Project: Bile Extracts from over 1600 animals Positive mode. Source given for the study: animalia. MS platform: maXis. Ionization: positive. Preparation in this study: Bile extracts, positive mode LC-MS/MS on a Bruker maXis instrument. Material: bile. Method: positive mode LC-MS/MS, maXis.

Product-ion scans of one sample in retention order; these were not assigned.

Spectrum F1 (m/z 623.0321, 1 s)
289.9415 (67); 331.9549 (118); 351.9579 (105); 393.9708 (282); 413.9734 (131); 415.9705 (133); 455.9890 (193); 457.9839 (83); 475.9929 (250); 477.9889 (391); 540.0050 (963); 541.0078 (128); 558.0163 (347); 623.0322 (1000)

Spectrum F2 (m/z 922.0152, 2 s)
232.0836 (28); 274.8744 (31); 578.7052 (28); 634.9095 (29); 677.9714 (28); 922.0176 (1000)

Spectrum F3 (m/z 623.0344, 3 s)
289.9410 (69); 331.9509 (132); 351.9595 (76); 393.9686 (197); 413.9754 (136); 415.9698 (129); 455.9865 (219); 457.9807 (67); 475.9929 (218); 477.9870 (417); 540.0060 (1000); 541.0089 (111); 558.0187 (335); 623.0306 (964)

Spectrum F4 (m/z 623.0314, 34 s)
287.9464 (71); 331.9533 (100); 351.9578 (106); 393.9682 (214); 413.9774 (146); 415.9684 (122); 455.9888 (235); 475.9911 (257); 477.9893 (440); 478.9857 (76); 540.0055 (1000); 541.0083 (134); 558.0175 (374); 623.0328 (907)

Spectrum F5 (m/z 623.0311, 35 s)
289.9464 (91); 331.9536 (149); 351.9618 (103); 393.9685 (265); 413.9744 (178); 415.9735 (113); 455.9869 (222); 475.9958 (236); 477.9916 (419); 539.9252 (100); 540.0053 (1000); 541.0089 (141); 558.0164 (370); 623.0298 (842)

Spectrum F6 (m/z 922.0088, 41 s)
242.0944 (182); 280.0551 (74); 476.0953 (64); 479.8919 (59); 512.0220 (55); 557.2416 (57); 689.7529 (55); 704.0465 (68); 922.0060 (1000)

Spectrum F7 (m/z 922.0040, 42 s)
242.1021 (537); 252.1241 (507); 258.0673 (1000); 280.0925 (588); 322.1685 (514); 325.0490 (522); 478.0666 (529); 488.1797 (500)

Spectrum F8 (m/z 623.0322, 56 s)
287.9456 (61); 289.9428 (97); 331.9515 (121); 351.9558 (102); 393.9697 (282); 413.9763 (192); 415.9720 (178); 455.9859 (200); 475.9948 (289); 477.9883 (403); 540.0057 (1000); 541.0120 (156); 558.0159 (368); 623.0320 (995)

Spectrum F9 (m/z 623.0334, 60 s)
289.9382 (117); 331.9523 (152); 351.9589 (109); 393.9690 (249); 413.9736 (199); 415.9708 (173); 455.9869 (246); 457.9890 (80); 475.9915 (294); 477.9900 (501); 540.0049 (1000); 541.0076 (180); 558.0151 (384); 623.0322 (951)

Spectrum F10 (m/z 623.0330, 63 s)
289.9422 (72); 331.9499 (142); 351.9612 (81); 393.9677 (223); 413.9742 (179); 415.9723 (168); 455.9894 (206); 475.9936 (257); 477.9919 (500); 540.0068 (1000); 541.0059 (98); 558.0163 (327); 559.0189 (69); 623.0325 (925)

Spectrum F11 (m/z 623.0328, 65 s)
289.9402 (74); 331.9517 (127); 351.9577 (103); 393.9691 (276); 413.9744 (166); 415.9747 (178); 455.9841 (224); 457.9780 (74); 475.9936 (315); 477.9883 (433); 540.0061 (1000); 541.0073 (125); 558.0165 (353); 623.0322 (996)

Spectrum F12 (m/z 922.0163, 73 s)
296.1045 (29); 304.2549 (23); 789.9900 (32); 922.0162 (1000)

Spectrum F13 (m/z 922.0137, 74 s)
163.0437 (33); 240.0873 (39); 371.0574 (33); 548.0609 (37); 618.8998 (33); 731.5552 (32); 769.9741 (35); 922.0111 (1000)

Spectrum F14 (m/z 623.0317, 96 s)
331.9520 (113); 351.9600 (84); 393.9680 (262); 413.9757 (152); 415.9707 (146); 455.9854 (202); 457.9768 (76); 475.9902 (220); 477.9895 (423); 478.9805 (70); 540.0054 (1000); 541.0072 (135); 558.0164 (284); 623.0300 (874)

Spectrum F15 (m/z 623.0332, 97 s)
289.9389 (64); 331.9540 (133); 351.9568 (95); 393.9708 (268); 413.9803 (169); 415.9711 (157); 455.9895 (199); 457.9809 (83); 475.9958 (242); 477.9884 (406); 540.0060 (1000); 541.0026 (106); 558.0132 (335); 623.0311 (898)

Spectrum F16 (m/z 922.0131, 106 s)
389.0731 (32); 484.1193 (32); 536.6335 (35); 678.9762 (33); 757.9740 (44); 789.9335 (43); 922.0085 (1000)

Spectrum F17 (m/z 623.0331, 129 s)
289.9421 (94); 331.9543 (119); 351.9558 (78); 393.9694 (257); 413.9750 (154); 415.9723 (153); 455.9854 (196); 457.9837 (78); 475.9944 (241); 477.9890 (416); 540.0067 (1000); 541.0073 (143); 558.0172 (332); 623.0328 (864)

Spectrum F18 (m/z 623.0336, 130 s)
289.9395 (72); 331.9540 (142); 351.9593 (98); 393.9716 (252); 413.9764 (156); 415.9706 (135); 455.9842 (206); 457.9859 (81); 475.9944 (238); 477.9857 (378); 540.0051 (1000); 541.0045 (115); 558.0176 (347); 623.0297 (802)

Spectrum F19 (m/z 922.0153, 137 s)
238.0161 (35); 238.0465 (70); 274.0090 (33); 296.9627 (35); 302.1390 (48); 361.2105 (35); 677.9767 (35); 774.7462 (37); 922.0129 (1000)

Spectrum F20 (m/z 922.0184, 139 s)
189.9928 (35); 267.0793 (31); 326.0919 (34); 435.1511 (30); 587.9812 (41); 595.7243 (33); 643.9677 (35); 790.0204 (35); 922.0159 (1000)

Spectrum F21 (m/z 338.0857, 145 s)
113.0192 (84); 120.0763 (69); 124.0705 (62); 152.0675 (89); 162.0095 (74); 162.0530 (1000); 163.0564 (121); 164.0632 (127); 180.0521 (82); 182.0815 (79); 182.1002 (55); 197.0914 (62); 218.0641 (55); 336.1335 (105)

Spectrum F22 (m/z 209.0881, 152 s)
97.0576 (52); 103.0247 (47); 103.0524 (310); 104.0605 (88); 105.0815 (45); 110.0474 (48); 120.0536 (200); 120.0791 (1000); 121.0768 (119); 122.0334 (48); 146.0075 (46); 164.0156 (169); 175.0491 (45); 189.0642 (63)

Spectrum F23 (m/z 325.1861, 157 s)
132.0732 (375); 136.0801 (171); 138.1236 (91); 152.1078 (110); 163.0810 (122); 164.0943 (100); 166.1220 (176); 181.0980 (167); 182.0917 (1000); 183.0927 (226); 194.1165 (752); 195.1187 (169); 263.1852 (91); 307.1699 (85)

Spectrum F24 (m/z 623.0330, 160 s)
289.9407 (62); 331.9514 (109); 351.9594 (119); 393.9687 (223); 413.9714 (118); 415.9722 (137); 455.9874 (198); 475.9914 (227); 477.9890 (378); 540.0053 (1000); 541.0092 (110); 558.0145 (328); 559.0180 (50); 623.0335 (903)

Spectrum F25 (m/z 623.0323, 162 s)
289.9442 (83); 331.9519 (119); 351.9555 (89); 353.9535 (58); 393.9698 (231); 413.9762 (138); 415.9701 (164); 455.9881 (178); 475.9941 (222); 477.9896 (359); 540.0059 (1000); 541.0099 (148); 558.0152 (313); 623.0316 (969)

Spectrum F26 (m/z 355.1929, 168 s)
132.0737 (565); 136.1062 (113); 152.0712 (209); 166.0927 (105); 168.1359 (371); 180.0633 (129); 186.0846 (348); 194.0789 (285); 196.1324 (271); 197.1348 (91); 211.1043 (216); 212.0934 (327); 224.1267 (1000); 225.1304 (166)

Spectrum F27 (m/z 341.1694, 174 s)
138.0496 (231); 152.0697 (125); 164.0777 (55); 180.0637 (1000); 181.0679 (120); 186.1177 (68); 198.0583 (104); 198.0779 (125); 200.1060 (115); 214.0663 (59); 215.1279 (56); 287.1291 (85); 297.1007 (66); 321.1805 (53)

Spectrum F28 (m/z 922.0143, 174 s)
186.1073 (55); 187.1069 (38); 187.1462 (39); 204.0839 (35); 267.1258 (38); 301.0679 (58); 301.1759 (36); 338.1368 (39); 398.1041 (39); 498.2321 (47); 586.2147 (34); 748.8333 (37); 838.3209 (35); 922.0090 (1000)

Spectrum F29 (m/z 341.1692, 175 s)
126.0904 (43); 138.0512 (237); 150.0583 (43); 152.0439 (65); 152.0673 (83); 158.1113 (43); 180.0618 (1000); 181.0680 (235); 182.0653 (46); 183.1581 (42); 198.0714 (80); 213.0213 (62); 249.1550 (46); 339.1725 (60)

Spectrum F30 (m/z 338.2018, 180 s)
135.0870 (70); 138.0539 (42); 163.0854 (412); 164.0704 (54); 180.0612 (50); 181.0956 (1000); 182.0924 (125)
